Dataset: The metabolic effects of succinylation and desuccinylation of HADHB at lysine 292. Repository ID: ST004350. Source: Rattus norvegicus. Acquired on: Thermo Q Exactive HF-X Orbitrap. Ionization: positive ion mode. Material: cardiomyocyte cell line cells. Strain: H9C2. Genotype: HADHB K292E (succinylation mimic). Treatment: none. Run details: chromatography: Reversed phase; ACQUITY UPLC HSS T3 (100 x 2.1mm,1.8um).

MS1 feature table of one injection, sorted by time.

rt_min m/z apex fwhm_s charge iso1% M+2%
0.71 262.924 2.8e6 4 - - -
0.71 199.991 1.3e6 6 - - -
0.72 518.672 6.6e6 7 - - -
0.72 238.864 5.4e6 13 - - -
0.72 534.748 4.5e6 3 - - -
0.72 310.041 2.8e6 3 - - -
0.72 240.860 2.3e6 12 - - -
0.72 318.888 2.2e6 3 - - -
0.73 354.800 7.2e6 5 - - -
0.73 628.613 7.2e6 3 - - -
0.73 576.631 6.9e6 13 - - -
0.73 510.700 6.5e6 3 - - -
0.73 352.801 6.4e6 5 - - -
0.73 590.609 6.0e6 5 - - -
0.73 530.653 5.8e6 6 - - -
0.73 356.774 5.2e6 13 - - -
0.73 704.536 5.1e6 3 - - -
0.73 410.759 4.8e6 5 - - -
0.73 460.714 4.8e6 13 - - -
0.73 646.578 4.6e6 4 - - -
0.73 706.526 4.5e6 4 - - -
0.73 764.490 4.4e6 3 - - -
0.73 298.819 4.2e6 12 - - -
0.73 356.800 3.4e6 3 - - -
0.73 922.394 3.3e6 3 - - -
0.73 298.836 3.0e6 7 - - -
0.73 924.396 2.8e6 5 - - -
0.73 592.607 2.6e6 5 - - -
0.73 358.773 2.0e6 13 - - -
0.73 216.881 1.8e6 14 - - -
0.74 191.041 7.4e6 9 - - -
0.74 154.881 7.2e6 6 - - -
0.74 504.629 7.0e6 5 - - -
0.74 216.833 6.4e6 4 - - -
0.74 450.666 6.0e6 4 - - -
0.74 392.706 5.9e6 4 - - -
0.74 508.627 5.7e6 4 - - -
0.74 156.877 5.5e6 7 - - -
0.74 285.996 5.3e6 7 - - -
0.74 494.648 5.2e6 4 - - -
0.74 686.568 5.1e6 4 - - -
0.74 179.934 4.9e6 13 - - -
0.74 285.903 4.8e6 4 - - -
0.74 354.778 4.7e6 13 - - -
0.74 114.894 4.1e6 4 - - -
0.74 864.429 3.9e6 4 - - -
0.74 610.566 3.6e6 7 - - -
0.74 502.633 3.6e6 4 - - -
0.74 458.943 3.4e6 3 - - -
0.74 416.732 3.3e6 6 - - -
0.74 345.859 3.2e6 4 - - -
0.74 181.930 3.0e6 13 - - -
0.74 329.923 3.0e6 7 - - -
0.74 636.587 2.5e6 12 - - -
0.74 320.770 2.2e6 3 - - -
0.74 403.817 2.2e6 8 - - -
0.74 100.917 2.1e6 3 - - -
0.74 461.775 2.0e6 13 - - -
0.74 940.364 1.9e6 3 - - -
0.74 288.768 1.9e6 3 - - -
0.74 397.861 1.9e6 4 - - -
0.74 288.059 1.8e6 4 - - -
0.76 486.657 7.8e6 4 - - -
0.76 341.029 7.3e6 4 - - -
0.76 170.033 6.8e6 2 - - -
0.76 386.715 6.7e6 4 - - -
0.76 564.583 6.5e6 4 - - -
0.76 472.694 6.5e6 7 - - -
0.76 296.822 6.5e6 13 - - -
0.76 664.527 6.3e6 4 - - -
0.76 666.526 6.3e6 5 - - -
0.76 398.988 6.3e6 4 - - -
0.76 176.041 6.1e6 6 - - -
0.76 274.839 6.1e6 6 - - -
0.76 264.015 5.6e6 6 - - -
0.76 444.672 5.5e6 4 - - -
0.76 219.027 5.4e6 4 - - -
0.76 588.614 5.4e6 7 - - -
0.76 566.583 5.3e6 4 - - -
0.76 552.606 5.2e6 4 - - -
0.76 532.650 5.0e6 7 - - -
0.76 227.944 4.8e6 7 - - -
0.76 624.536 4.7e6 4 - - -
0.76 456.944 4.4e6 4 - - -
0.76 280.093 4.2e6 6 - - -
0.76 668.519 4.0e6 4 - - -
0.76 400.984 4.0e6 4 - - -
0.76 378.730 4.0e6 4 - - -
0.76 334.748 4.0e6 6 - - -
0.76 299.044 3.8e6 4 - - -
0.76 798.411 3.8e6 4 - - -
0.76 198.085 3.6e6 5 - - -
0.76 574.859 3.6e6 4 - - -
0.76 682.501 3.5e6 4 - - -
0.76 140.068 3.4e6 6 - - -
0.76 150.014 3.4e6 15 - - -
0.76 620.543 3.4e6 4 - - -
0.76 279.947 3.3e6 5 - - -
0.76 387.882 3.3e6 5 - - -
0.76 337.906 3.3e6 6 - - -
0.76 516.902 3.2e6 5 - - -
0.76 492.694 3.1e6 4 - - -
0.76 287.900 3.0e6 5 - - -
0.76 447.840 3.0e6 6 - - -
0.76 626.534 2.9e6 3 - - -
0.76 377.007 2.9e6 3 - - -
0.76 142.048 2.9e6 6 - - -
0.76 343.862 2.9e6 5 - - -
0.76 450.712 2.9e6 4 - - -
0.76 445.842 2.9e6 6 - - -
0.76 276.788 2.8e6 4 - - -
0.76 722.487 2.6e6 4 - - -
0.76 694.545 2.5e6 12 - - -
0.76 389.879 2.5e6 14 - - -
0.76 331.921 2.5e6 6 - - -
0.76 568.577 2.3e6 4 - - -
0.76 602.573 2.2e6 4 - - -
0.76 684.496 1.8e6 3 - - -
0.76 207.972 1.7e6 15 - - -
0.76 505.799 1.6e6 5 - - -
0.77 436.737 7.6e6 6 - - -
0.77 432.742 7.5e6 6 - - -
0.77 782.439 7.4e6 4 - - -
0.77 378.778 7.0e6 6 - - -
0.77 780.443 6.1e6 4 - - -
0.77 562.587 5.6e6 4 - - -
0.77 320.819 5.5e6 6 - - -
0.77 202.903 5.2e6 13 - - -
0.77 170.042 5.1e6 4 - - -
0.77 414.734 5.0e6 13 - - -
0.77 474.688 4.9e6 7 - - -
0.77 436.688 4.7e6 4 - - -
0.77 334.794 4.7e6 5 - - -
0.77 662.533 4.4e6 4 - - -
0.77 784.434 4.3e6 4 - - -
0.77 544.617 4.2e6 4 - - -
0.77 470.697 4.0e6 5 - - -
0.77 276.836 3.9e6 7 - - -
0.77 244.080 3.9e6 4 - - -
0.77 333.965 3.8e6 4 - - -
0.77 262.860 3.6e6 13 - - -
0.77 221.988 3.6e6 6 - - -
0.77 392.752 3.4e6 5 - - -
0.77 332.797 3.3e6 5 - - -
0.77 86.060 3.1e6 4 - - -
0.77 844.439 3.0e6 3 - - -
0.77 778.451 2.9e6 5 - - -
0.77 249.983 2.9e6 7 - - -
0.77 552.655 2.9e6 6 - - -
0.77 494.741 2.7e6 10 - - -
0.77 422.788 2.5e6 11 - - -
0.77 494.689 2.4e6 6 - - -
0.77 273.963 2.4e6 10 - - -
0.77 390.756 2.3e6 5 - - -
0.77 182.902 1.7e6 13 - - -
0.77 339.903 1.7e6 12 - - -
0.77 452.711 1.5e6 7 - - -
0.78 138.052 5.8e6 7 - - -
0.78 613.160 5.7e6 2 - - -
0.78 320.965 3.9e6 4 - - -
0.78 152.032 3.2e6 5 - - -
0.78 131.118 1.7e6 4 - - -
0.79 263.005 6.3e6 3 - - -
0.79 231.972 5.2e6 3 - - -
0.79 431.995 4.5e6 2 - - -
0.79 160.034 3.5e6 6 - - -
0.79 226.045 3.5e6 3 - - -
0.79 628.602 3.1e6 9 - - -
0.79 254.999 2.9e6 4 - - -
0.79 217.069 2.8e6 4 - - -
0.79 312.958 2.1e6 3 - - -
0.79 378.924 1.9e6 3 - - -
0.81 162.050 7.6e6 4 - - -
0.81 183.110 7.4e6 3 - - -
0.81 123.972 7.4e6 13 - - -
0.81 176.066 5.9e6 4 - - -
0.81 134.019 4.7e6 10 - - -
0.81 173.079 4.5e6 10 - - -
0.81 284.907 2.5e6 7 - - -
0.82 120.966 7.7e6 7 - - -
0.82 326.958 5.1e6 4 - - -
0.82 79.990 4.6e6 9 - - -
0.82 214.024 4.2e6 3 - - -
0.82 384.917 3.8e6 4 - - -
0.82 442.876 3.7e6 4 - - -
0.82 178.925 3.5e6 11 - - -
0.82 120.004 3.2e6 13 - - -
0.82 328.937 2.9e6 4 - - -
0.82 480.781 2.8e6 4 - - -
0.82 318.886 2.7e6 3 - - -
0.82 422.823 2.6e6 4 - - -
0.82 165.014 2.5e6 4 - - -
0.82 159.028 2.2e6 19 - - -
0.82 262.925 2.1e6 4 - - -
0.82 386.914 2.0e6 3 - - -
0.82 106.997 1.8e6 4 - - -
0.82 652.662 1.6e6 4 - - -
0.82 180.922 1.3e6 4 - - -
0.82 356.797 1.2e6 4 - - -
0.82 261.130 1.2e6 4 - - -
